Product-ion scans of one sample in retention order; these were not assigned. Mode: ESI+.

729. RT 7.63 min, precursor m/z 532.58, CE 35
[282.36:100 / 532.69:42 / 283.50:30 / 491.78:21 / 487.05:17 / 515.28:14 / 513.56:11 / 461.20:10 / 296.28:9 / 294.45:7 / 420.02:7 / 459.20:6 / 491.18:5 / 398.88:5 / 195.02:4 / 524.33:4 / 280.49:3 / 403.02:3 / 370.75:3 / 486.21:3 / 492.82:2]

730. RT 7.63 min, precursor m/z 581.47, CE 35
[546.43:100 / 563.08:90 / 548.98:72 / 535.71:33 / 505.16:33 / 493.64:31 / 564.17:26 / 534.91:24 / 539.70:23 / 517.67:23 / 572.99:21 / 257.12:21 / 239.41:19 / 557.69:18 / 469.20:16 / 235.23:14 / 511.44:13 / 554.79:8]

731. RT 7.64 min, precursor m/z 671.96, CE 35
[522.89:100 / 653.46:89 / 397.01:78 / 626.01:63 / 505.05:50 / 506.90:49 / 654.19:37 / 513.55:35 / 324.98:33 / 636.26:24 / 267.25:23 / 494.93:22 / 250.95:21 / 408.45:21 / 414.93:19 / 609.05:19 / 247.01:16 / 220.94:14 / 455.00:14 / 440.14:13]

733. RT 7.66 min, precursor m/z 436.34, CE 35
[390.96:100 / 148.84:5 / 260.20:3]

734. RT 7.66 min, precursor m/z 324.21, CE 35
[269.11:100 / 268.12:35 / 306.81:5 / 213.06:3 / 308.29:3]

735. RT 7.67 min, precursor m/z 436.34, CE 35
[392.15:100 / 391.22:42 / 419.02:14 / 297.20:11 / 239.20:5 / 165.90:5 / 132.86:4 / 130.63:4 / 322.99:4 / 280.22:4 / 278.92:3 / 177.16:3 / 422.32:3 / 309.97:3 / 387.05:3 / 283.35:3 / 198.43:3 / 401.84:3 / 243.15:3 / 346.07:3 / 207.22:2 / 316.12:2]

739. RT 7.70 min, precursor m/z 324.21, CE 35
[269.18:100 / 268.09:31 / 307.20:5 / 213.11:3 / 308.34:3]

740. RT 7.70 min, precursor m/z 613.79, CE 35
[307.32:100 / 305.32:49 / 596.37:37 / 349.55:32 / 306.36:32 / 567.50:29 / 353.29:27 / 593.04:27 / 221.19:26 / 455.14:26 / 552.41:23 / 427.24:23 / 568.13:22 / 309.26:20 / 543.26:19 / 415.15:18 / 578.37:16 / 443.51:14 / 595.32:13 / 235.04:13 / 613.59:13 / 537.20:12 / 540.00:7 / 358.09:7 / 450.34:6 / 174.87:6 / 308.62:6 / 286.98:5]

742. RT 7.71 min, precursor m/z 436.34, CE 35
[391.96:100 / 391.03:14 / 297.01:12 / 420.55:8 / 419.37:8 / 378.17:6 / 417.35:5 / 418.74:5 / 373.23:4 / 239.11:4 / 395.92:4 / 283.22:3 / 394.21:3 / 172.97:3 / 289.25:2 / 404.38:2 / 195.09:2]

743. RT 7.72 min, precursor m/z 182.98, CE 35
[141.75:100 / 164.90:2 / 104.90:2]

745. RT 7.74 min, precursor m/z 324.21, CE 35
[269.14:100 / 268.12:34 / 306.97:4 / 283.41:3 / 307.86:3 / 213.06:2]

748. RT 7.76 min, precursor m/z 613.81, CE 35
[307.38:100 / 308.69:38 / 306.52:24 / 443.39:21 / 454.98:18 / 613.65:17 / 371.08:16 / 305.38:15 / 415.32:15 / 595.56:14 / 437.08:13 / 482.38:12 / 596.58:12 / 196.19:8 / 583.24:8 / 331.18:7 / 200.85:7 / 315.14:6 / 237.18:5 / 454.04:5 / 336.91:5 / 570.48:5 / 349.59:4 / 175.11:4 / 597.30:4 / 567.34:4 / 176.84:3 / 572.91:3]

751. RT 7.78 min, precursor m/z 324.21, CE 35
[268.11:100 / 212.13:3]

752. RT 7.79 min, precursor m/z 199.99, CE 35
[158.89:100 / 181.83:8]

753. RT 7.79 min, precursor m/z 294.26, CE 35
[249.02:100 / 252.85:7 / 276.05:4 / 253.84:3 / 230.95:3 / 276.87:2 / 172.61:2]

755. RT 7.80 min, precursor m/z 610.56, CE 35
[594.26:100 / 360.40:89 / 592.61:53 / 370.31:52 / 370.95:44 / 583.75:40 / 593.25:37 / 268.08:37 / 293.29:35 / 450.31:33 / 303.35:27 / 590.22:26 / 178.91:24 / 192.09:24 / 305.25:24 / 568.32:23 / 284.67:22 / 283.10:15 / 564.76:15 / 266.83:14 / 355.22:14 / 574.20:12 / 591.86:11 / 324.10:11]

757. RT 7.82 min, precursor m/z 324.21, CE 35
[268.11:100 / 212.14:3]

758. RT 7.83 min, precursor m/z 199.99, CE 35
[158.87:100 / 181.84:8 / 83.85:2 / 112.08:2]

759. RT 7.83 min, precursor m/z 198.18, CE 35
[96.89:100 / 82.96:86 / 68.90:52 / 94.92:51 / 106.89:47 / 80.95:46 / 111.02:44 / 92.95:42 / 128.07:41 / 120.91:41 / 78.91:26 / 99.98:22 / 71.88:22 / 85.92:21 / 66.87:20 / 125.01:20 / 156.93:19 / 179.97:19 / 113.98:17 / 155.99:14 / 134.97:14 / 163.08:13 / 99.34:13 / 70.89:12 / 105.88:12 / 181.06:11 / 138.96:10 / 85.09:9]

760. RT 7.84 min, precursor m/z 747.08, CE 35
[683.62:100 / 684.46:81 / 288.18:72 / 694.46:69 / 309.54:52 / 522.98:52 / 548.47:43 / 728.24:30 / 329.23:21 / 588.37:17]

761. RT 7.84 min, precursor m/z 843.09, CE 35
[843.28:100 / 709.39:85 / 337.42:50 / 645.50:29 / 824.13:16 / 769.52:13]

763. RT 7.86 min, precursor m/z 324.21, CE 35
[268.14:100 / 212.08:3]

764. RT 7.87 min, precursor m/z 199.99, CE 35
[158.87:100 / 181.99:9]

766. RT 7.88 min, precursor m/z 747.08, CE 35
[281.07:100 / 701.03:84 / 548.37:54 / 235.17:42 / 367.10:37 / 747.45:35 / 604.10:35 / 468.69:35 / 544.09:30 / 571.03:27 / 509.61:20 / 680.73:19 / 547.03:17]

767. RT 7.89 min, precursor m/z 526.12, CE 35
[385.21:100 / 327.23:51 / 367.13:42 / 507.63:35 / 511.59:33 / 484.85:29 / 394.08:24 / 509.20:22 / 341.42:19 / 262.98:18 / 178.87:18 / 283.12:15 / 480.00:14 / 308.82:13 / 293.11:11 / 437.92:11 / 464.78:7 / 526.19:6 / 368.98:5 / 314.56:5 / 196.16:4 / 481.77:4 / 375.11:4 / 252.82:4]

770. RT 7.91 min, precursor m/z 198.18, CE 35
[96.94:100 / 82.87:88 / 120.94:66 / 68.89:58 / 106.92:49 / 94.90:44 / 92.97:44 / 80.91:43 / 110.90:35 / 113.98:26 / 127.94:25 / 85.82:24 / 66.83:24 / 156.92:24 / 71.93:22 / 99.90:22 / 180.11:22 / 78.81:19 / 124.92:16 / 163.10:16 / 104.93:15 / 108.95:13 / 181.14:13 / 156.03:13 / 134.86:11 / 123.13:11 / 99.06:10 / 105.85:9]

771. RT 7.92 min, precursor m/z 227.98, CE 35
[186.83:100 / 209.89:5]

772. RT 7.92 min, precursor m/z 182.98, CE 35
[141.80:100 / 164.94:2]

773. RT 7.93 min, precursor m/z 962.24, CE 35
[962.36:100 / 933.19:84 / 943.64:61]

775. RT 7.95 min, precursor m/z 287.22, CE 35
[269.11:100 / 224.93:44 / 198.99:34 / 176.95:28 / 245.14:26 / 213.30:16 / 231.23:16 / 229.27:15 / 222.85:15 / 174.99:14 / 270.00:12 / 259.29:12 / 186.98:11 / 124.86:11 / 149.03:11 / 246.45:10 / 134.86:10 / 263.93:9 / 163.01:9 / 184.03:8 / 164.96:7 / 205.13:7 / 242.00:7 / 217.07:7 / 173.16:7 / 97.02:7 / 142.06:6 / 206.92:6]

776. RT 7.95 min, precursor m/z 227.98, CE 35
[186.81:100 / 210.05:4 / 209.05:2]

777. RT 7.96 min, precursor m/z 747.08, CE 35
[747.21:100 / 729.97:41 / 666.51:28 / 548.28:26 / 632.49:21 / 685.36:19 / 728.42:18 / 282.44:15 / 711.39:14 / 687.29:13 / 265.93:13 / 705.80:12 / 530.14:10 / 353.39:7]

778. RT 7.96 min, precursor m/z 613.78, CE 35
[307.54:100 / 599.62:45 / 349.34:42 / 308.49:39 / 573.21:31 / 237.15:26 / 306.43:24 / 595.49:24 / 567.94:23 / 305.29:23 / 177.20:21 / 576.13:19 / 315.20:19 / 397.48:18 / 522.81:17 / 446.37:13 / 415.04:13 / 497.28:11 / 558.32:11 / 455.42:9 / 284.34:8 / 326.85:7 / 421.11:7 / 453.53:6 / 566.65:6 / 598.80:4 / 487.69:4 / 613.41:4]

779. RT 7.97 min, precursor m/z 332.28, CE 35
[314.00:100 / 290.94:32 / 256.32:25 / 315.37:19 / 322.95:17 / 325.49:14 / 255.51:12 / 304.22:12 / 253.98:11 / 288.77:10 / 319.59:10 / 277.09:8 / 220.08:8 / 112.04:7 / 287.06:7 / 223.95:6 / 122.99:6 / 268.97:6 / 168.08:5 / 291.99:5 / 177.91:4 / 311.43:4 / 196.14:4 / 309.72:4 / 113.70:3 / 271.83:3 / 146.96:3 / 326.94:3]

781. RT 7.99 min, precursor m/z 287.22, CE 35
[269.14:100 / 149.02:25 / 199.03:22 / 144.90:20 / 188.97:20 / 177.16:18 / 224.42:17 / 162.96:15 / 212.53:15 / 191.02:14 / 259.06:14 / 217.03:12 / 123.10:9 / 222.98:9 / 245.28:9 / 124.86:9 / 275.91:8 / 118.92:8 / 151.01:8 / 203.15:7 / 263.77:7 / 210.80:7 / 250.80:7 / 232.96:7 / 229.21:6 / 133.18:6 / 110.93:6 / 259.83:6]

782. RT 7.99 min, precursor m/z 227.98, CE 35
[186.78:100 / 210.11:6 / 209.12:3 / 193.03:2]

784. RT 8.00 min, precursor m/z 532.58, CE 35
[282.32:100 / 283.34:50 / 532.78:37 / 486.29:17 / 524.42:17 / 498.49:13 / 267.25:10 / 336.90:9 / 490.81:8 / 515.31:7 / 263.98:7 / 290.01:7 / 475.40:6 / 463.07:6 / 486.92:6 / 497.10:6 / 511.18:5 / 530.83:5 / 467.93:5 / 407.50:4 / 308.97:4 / 250.63:4 / 307.64:3 / 476.72:3 / 457.17:3 / 434.28:2]

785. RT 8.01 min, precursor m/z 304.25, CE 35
[262.91:100 / 286.88:56 / 286.03:37 / 263.82:28 / 258.97:27 / 258.04:11 / 295.07:11 / 274.50:9 / 275.84:8 / 198.99:8 / 218.92:7 / 281.97:7 / 113.23:6 / 280.82:6 / 268.04:5 / 292.00:5 / 248.17:4 / 230.00:4 / 261.63:4 / 109.14:4 / 206.29:4 / 176.26:3 / 304.23:3 / 255.94:3 / 166.38:3 / 234.18:2 / 246.28:2 / 249.11:2]

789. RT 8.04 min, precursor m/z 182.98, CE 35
[141.80:100 / 104.95:3]

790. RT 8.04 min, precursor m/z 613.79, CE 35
[307.39:100 / 613.99:46 / 567.62:45 / 596.33:41 / 305.32:40 / 417.50:40 / 455.21:34 / 219.16:33 / 569.34:30 / 353.37:28 / 572.75:25 / 264.89:23 / 308.69:18 / 597.01:18 / 287.00:17 / 415.14:14 / 456.94:13 / 306.21:13 / 311.32:13 / 453.71:11 / 371.10:8 / 585.49:8 / 438.99:7 / 594.41:7 / 349.54:7 / 553.43:7 / 387.40:7 / 411.48:6]

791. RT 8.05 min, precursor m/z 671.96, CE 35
[655.65:100 / 454.83:85 / 415.30:72 / 630.70:59 / 567.53:56 / 653.95:45 / 635.31:43 / 366.01:39 / 636.81:32 / 566.71:31 / 608.69:30 / 308.46:23 / 625.57:22 / 671.85:20 / 643.29:18 / 655.04:18 / 367.39:16 / 381.75:15 / 407.57:14]

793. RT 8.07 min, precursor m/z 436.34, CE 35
[390.96:100 / 391.71:4 / 148.88:3 / 415.45:2 / 202.67:2]

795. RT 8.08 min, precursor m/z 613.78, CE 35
[307.04:100 / 601.18:27 / 600.40:19 / 308.64:13 / 613.58:13 / 305.67:13 / 358.81:12 / 570.54:11 / 262.17:10 / 532.93:9 / 353.19:8 / 360.17:8 / 455.10:6 / 221.21:6 / 457.40:6 / 355.98:6 / 350.29:6 / 415.22:5 / 541.73:4 / 256.75:4 / 278.68:3 / 397.19:3 / 264.95:3 / 557.42:2 / 355.09:2]

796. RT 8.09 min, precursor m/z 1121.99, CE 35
[990.02:100 / 890.18:60 / 1121.93:56 / 991.05:33 / 878.08:20 / 777.99:19 / 891.10:10 / 765.97:8 / 970.07:5 / 587.20:5 / 878.90:5 / 790.08:5 / 666.84:4 / 858.23:4 / 623.88:4 / 791.21:4 / 1029.65:4 / 756.22:3 / 1008.18:3 / 455.15:3 / 322.23:3 / 677.97:3 / 778.95:3 / 667.48:3 / 636.00:3 / 665.86:3 / 738.13:2]

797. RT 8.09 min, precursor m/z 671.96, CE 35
[636.30:100 / 513.29:73 / 625.27:63 / 630.38:51 / 415.15:46 / 531.22:43 / 656.38:41 / 654.69:40 / 481.40:27 / 653.40:26 / 337.32:23 / 567.19:10]

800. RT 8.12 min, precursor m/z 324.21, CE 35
[269.20:100 / 268.09:36 / 307.08:4 / 212.02:4 / 213.22:3]

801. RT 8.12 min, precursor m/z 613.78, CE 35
[307.46:100 / 349.31:31 / 306.32:26 / 478.24:16 / 308.32:14 / 393.25:14 / 305.36:10 / 613.50:9 / 595.51:8 / 550.55:8 / 309.27:8 / 415.06:7 / 596.58:6 / 397.28:6 / 325.00:6 / 455.04:5 / 370.95:5 / 355.20:4 / 321.34:4 / 525.29:4 / 358.23:3 / 281.21:3 / 174.90:3]

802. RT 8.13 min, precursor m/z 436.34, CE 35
[392.12:100 / 390.96:21 / 419.03:13 / 297.17:11 / 420.45:10 / 395.79:9 / 374.17:8 / 278.98:7 / 355.99:4 / 177.10:4 / 149.81:3 / 239.06:3 / 258.19:3 / 408.97:3 / 187.74:2 / 133.06:2 / 241.33:2 / 260.43:2 / 174.96:2 / 176.45:2]

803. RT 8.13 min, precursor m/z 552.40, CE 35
[510.88:100 / 515.98:97 / 507.29:60 / 534.63:29 / 537.25:29 / 256.30:26 / 343.11:26 / 241.35:21 / 214.05:20 / 506.12:20 / 462.77:18 / 460.90:17 / 471.95:17 / 533.63:17 / 267.05:16 / 366.92:14 / 444.99:14 / 491.15:14 / 254.17:13 / 429.30:11 / 223.14:9]

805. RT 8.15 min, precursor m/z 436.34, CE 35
[391.98:100 / 395.76:9 / 297.02:7 / 391.00:7 / 436.40:7 / 419.07:7 / 420.02:6 / 220.21:6 / 393.16:6 / 177.29:5 / 239.08:5 / 279.11:4 / 221.27:4 / 273.22:4 / 123.02:4 / 200.28:4 / 374.34:3 / 401.26:3 / 292.96:3 / 379.06:3 / 303.11:3 / 311.35:3 / 413.61:2 / 195.14:2 / 426.64:2 / 400.54:2 / 385.37:2 / 352.54:2]

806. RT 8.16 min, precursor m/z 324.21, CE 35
[269.15:100 / 268.11:33 / 307.05:4 / 308.32:3 / 213.08:2]

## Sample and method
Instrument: LTQ-FT (Thermo Fisher Scientific)
Run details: blank or medium control
Title: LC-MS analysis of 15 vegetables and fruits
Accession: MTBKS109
